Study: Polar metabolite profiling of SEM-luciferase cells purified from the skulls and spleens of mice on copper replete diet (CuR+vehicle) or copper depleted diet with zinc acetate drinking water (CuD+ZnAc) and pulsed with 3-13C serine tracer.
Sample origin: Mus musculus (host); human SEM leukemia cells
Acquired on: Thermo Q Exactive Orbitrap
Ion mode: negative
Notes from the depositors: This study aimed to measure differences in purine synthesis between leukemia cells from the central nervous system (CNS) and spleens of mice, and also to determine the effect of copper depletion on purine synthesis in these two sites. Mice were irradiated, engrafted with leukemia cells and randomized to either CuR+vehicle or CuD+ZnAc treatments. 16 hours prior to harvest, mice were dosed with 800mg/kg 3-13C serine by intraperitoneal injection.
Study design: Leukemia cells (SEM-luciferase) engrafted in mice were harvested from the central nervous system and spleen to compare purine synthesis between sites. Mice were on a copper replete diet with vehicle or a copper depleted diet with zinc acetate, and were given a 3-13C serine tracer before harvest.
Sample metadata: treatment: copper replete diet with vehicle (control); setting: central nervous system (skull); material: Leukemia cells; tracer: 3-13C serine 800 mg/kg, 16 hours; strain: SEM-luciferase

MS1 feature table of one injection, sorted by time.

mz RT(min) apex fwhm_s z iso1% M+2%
146.982 9.36 4.0e5 23 - - -
152.981 9.37 2.8e6 21 - - -
365.055 9.37 2.2e6 14 - - -
448.006 9.37 2.1e6 14 1 17 -
131.024 9.37 1.3e6 20 - - -
275.042 9.37 1.2e6 52 - - -
217.017 9.37 9.8e5 18 - - -
584.126 9.37 9.4e5 14 1 27 -
346.048 9.37 9.0e5 9 - - -
213.002 9.37 8.5e5 28 - - -
599.022 9.37 7.5e5 10 - - -
211.035 9.37 6.0e5 23 - - -
280.024 9.37 5.7e5 14 - - -
158.926 9.37 5.6e5 15 - - -
364.058 9.37 5.4e5 14 - - -
113.005 9.37 4.9e5 6 - - -
377.018 9.37 4.9e5 26 - - -
658.045 9.37 4.4e5 10 - - -
583.062 9.37 4.3e5 14 - - -
103.040 9.37 4.3e5 15 - - -
254.035 9.37 4.0e5 17 - - -
436.056 9.37 3.9e5 9 - - -
284.268 9.37 3.6e5 9 - - -
335.027 9.37 3.5e5 10 - - -
534.071 9.37 3.0e5 8 - - -
406.994 9.37 3.0e5 13 - - -
425.005 9.39 3.5e6 14 - - -
119.035 9.39 2.3e6 25 - - -
423.041 9.39 2.2e6 11 - - -
258.039 9.39 1.8e6 11 - - -
130.999 9.39 1.6e6 25 - - -
628.060 9.39 1.6e6 13 - - -
343.030 9.39 1.2e6 17 - - -
494.049 9.39 8.7e5 14 - - -
820.088 9.39 7.5e5 11 - - -
789.146 9.39 5.8e5 14 - - -
465.068 9.39 4.6e5 9 - - -
601.073 9.39 4.6e5 8 - - -
140.983 9.39 3.4e5 29 - - -
73.030 9.41 1.9e6 24 - - -
